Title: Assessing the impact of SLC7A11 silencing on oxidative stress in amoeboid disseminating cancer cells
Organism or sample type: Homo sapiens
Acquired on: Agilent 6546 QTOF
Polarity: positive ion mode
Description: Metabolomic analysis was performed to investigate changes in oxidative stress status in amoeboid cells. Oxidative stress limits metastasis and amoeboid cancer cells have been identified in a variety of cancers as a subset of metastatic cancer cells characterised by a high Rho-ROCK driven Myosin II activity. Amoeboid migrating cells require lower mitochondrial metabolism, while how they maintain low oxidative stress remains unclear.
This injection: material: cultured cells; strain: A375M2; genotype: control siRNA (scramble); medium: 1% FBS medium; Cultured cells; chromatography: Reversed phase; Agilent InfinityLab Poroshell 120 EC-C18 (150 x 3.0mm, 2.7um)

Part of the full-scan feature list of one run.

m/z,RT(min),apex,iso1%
198.940,5.84,2.8e4,20
271.212,6.03,3.5e4,-
214.917,6.04,1.7e5,-
390.881,6.04,7.2e4,-
176.971,6.04,7.2e4,2
428.828,6.04,3.3e4,-
155.081,6.19,1.4e5,9
158.960,6.21,8.2e4,-
123.054,6.54,3.9e4,10
136.061,6.69,2.5e4,-
396.259,6.71,5.0e4,27
147.043,6.73,4.7e4,14
136.075,6.74,3.6e5,10
123.044,6.74,2.1e5,10
119.049,6.74,1.0e5,10
165.054,6.74,1.0e5,12
182.080,6.74,6.8e4,13
121.064,6.74,2.7e4,9
152.070,6.78,3.2e5,10
134.059,6.78,1.3e5,11
170.080,6.78,1.0e5,14
124.075,6.78,5.1e4,-
185.091,6.79,7.1e4,13
156.076,6.81,2.5e4,-
619.164,6.83,2.7e4,26
348.121,6.84,5.5e4,16
202.179,6.84,4.8e4,11
241.154,6.84,3.2e4,-
294.105,6.86,6.9e5,12
255.096,6.86,3.3e5,16
272.123,6.86,2.8e5,14
300.165,6.86,2.5e5,16
130.049,6.86,1.4e5,6
226.118,6.86,1.3e5,13
156.065,6.86,6.0e4,11
169.096,6.86,5.1e4,12
209.091,6.88,4.2e5,14
126.054,6.88,1.3e5,7
283.212,6.88,1.2e5,18
181.096,6.88,7.4e4,14
486.033,6.88,2.5e4,-
132.101,6.93,1.3e5,8
346.011,6.93,4.3e4,11
322.075,6.94,2.6e4,-
344.057,6.96,1.3e5,14
327.078,6.98,3.1e4,12
136.075,6.99,4.7e5,11
123.044,6.99,3.0e5,7
136.061,6.99,1.8e5,6
119.049,6.99,1.4e5,13
165.054,6.99,1.3e5,11
268.103,6.99,1.0e5,15
182.080,6.99,8.5e4,12
211.107,6.99,8.4e4,-
147.043,6.99,6.4e4,13
257.112,6.99,5.0e4,13
279.094,6.99,4.4e4,19
121.064,6.99,3.8e4,-
241.154,6.99,2.8e4,14
107.049,6.99,2.7e4,-
343.233,7.01,3.2e4,23
281.123,7.04,7.5e5,13
235.118,7.04,3.7e5,12
109.063,7.04,4.9e4,-
110.071,7.04,4.0e4,8
453.317,7.06,2.6e5,27
254.185,7.06,3.1e4,-
303.105,7.06,3.1e4,13
346.011,7.11,7.2e4,11
367.993,7.11,3.1e4,10
132.101,7.13,1.5e5,8
412.861,7.13,3.3e4,-
154.083,7.13,2.7e4,-
524.190,7.14,1.0e5,27
465.316,7.16,7.1e4,31
211.107,7.18,1.0e5,11
257.112,7.18,6.2e4,15
279.094,7.19,5.7e4,18
165.030,7.28,7.6e4,6
109.004,7.28,3.6e4,-
267.094,7.31,1.7e5,13
245.112,7.31,1.3e5,12
218.138,7.31,7.3e4,15
199.107,7.33,3.6e5,12
181.096,7.33,1.4e5,-
100.075,7.33,7.5e4,6
295.139,7.33,6.4e4,16
171.112,7.33,5.0e4,7
158.026,7.36,1.6e5,8
184.042,7.36,8.5e4,10
202.052,7.36,7.4e4,13
269.055,7.36,5.6e4,-
128.070,7.36,3.5e4,-
263.099,7.38,2.0e6,14
241.117,7.38,6.5e5,11
230.047,7.38,4.3e5,12
247.074,7.38,3.9e5,13
201.068,7.38,2.5e5,11
209.091,7.38,2.2e5,12
227.102,7.38,1.6e5,14
255.096,7.38,1.4e5,15
273.107,7.38,1.2e5,13
130.049,7.38,5.0e4,8
156.065,7.38,3.6e4,10
195.112,7.39,2.1e6,11
503.209,7.39,7.7e4,30
167.081,7.39,2.5e4,-
204.039,7.46,1.6e5,6
165.030,7.49,3.6e4,-
212.037,7.54,8.0e4,10
126.054,7.56,1.8e5,9
295.089,7.56,1.1e5,15
113.005,7.56,6.3e4,6
253.115,7.58,3.2e4,12
218.047,7.59,1.3e5,11
110.026,7.59,5.7e4,4
235.074,7.61,5.9e5,10
396.259,7.63,7.5e5,20
197.128,7.63,1.1e5,14
190.016,7.64,8.4e4,9
273.029,7.64,3.0e4,10
257.056,7.66,8.3e5,10
491.122,7.66,8.3e4,25
408.259,7.74,1.0e5,35
196.907,7.76,1.3e5,-
236.899,7.81,4.1e4,-
102.925,7.81,3.2e4,-
118.920,7.83,7.9e4,-
396.259,7.88,2.9e5,24
264.144,7.88,4.8e4,14
195.112,7.91,1.4e6,11
241.117,7.91,4.7e5,14
213.122,7.91,3.2e4,13
263.099,7.93,4.1e5,14
217.104,7.94,4.2e4,-
485.357,7.94,2.7e4,30
578.364,7.99,3.8e4,32
120.080,8.01,6.4e6,9
103.054,8.01,1.6e6,9
107.049,8.01,3.3e5,8
166.085,8.01,2.6e5,11
105.044,8.01,2.3e5,9
131.048,8.01,1.3e5,12
119.072,8.01,6.5e4,-
105.069,8.01,6.1e4,11
379.996,8.01,5.7e4,11
118.065,8.01,4.7e4,-
102.046,8.01,4.6e4,-
149.059,8.01,4.0e4,13
121.064,8.01,3.9e4,-
121.091,8.01,3.6e4,-
188.067,8.01,3.5e4,13
242.099,8.08,1.4e6,11
220.117,8.08,1.6e5,14
174.148,8.08,2.7e4,-
202.106,8.09,6.1e4,10
264.081,8.09,5.1e4,12
184.096,8.09,4.8e4,10
456.008,8.09,2.5e4,19
461.208,8.11,1.1e5,23
453.316,8.11,1.1e5,30
258.064,8.11,5.9e4,12
434.027,8.11,5.7e4,14
211.143,8.13,5.3e6,13
124.075,8.13,1.7e5,9
169.133,8.13,1.5e5,12
138.091,8.13,1.1e5,12
155.081,8.13,9.7e4,10
183.148,8.13,8.4e4,12
112.111,8.13,8.4e4,8
209.127,8.13,6.4e4,14
485.357,8.19,4.0e4,28
437.143,8.21,2.1e5,-
887.247,8.21,8.5e4,43
126.054,8.21,8.1e4,-
903.212,8.21,4.4e4,-
433.111,8.21,3.9e4,29
435.179,8.21,3.8e4,-
184.042,8.21,2.9e4,15
201.068,8.23,8.8e5,10
128.070,8.23,7.7e4,8
330.110,8.24,8.1e4,-
465.316,8.24,5.9e4,28
371.108,8.24,2.8e4,-
295.127,8.26,2.7e4,17
595.188,8.28,4.3e4,30
1079.175,8.28,2.5e4,52
202.052,8.29,3.0e4,-
212.036,8.31,1.8e5,13
113.005,8.31,9.9e4,-
434.248,8.31,6.2e4,28
290.072,8.31,4.4e4,-
127.062,8.31,2.7e4,-
433.137,8.33,9.8e6,21
304.095,8.33,1.7e6,14
436.141,8.33,1.2e6,-
358.105,8.33,9.8e5,17
865.266,8.33,5.6e5,41
287.068,8.33,3.9e5,16
158.026,8.33,3.7e5,8
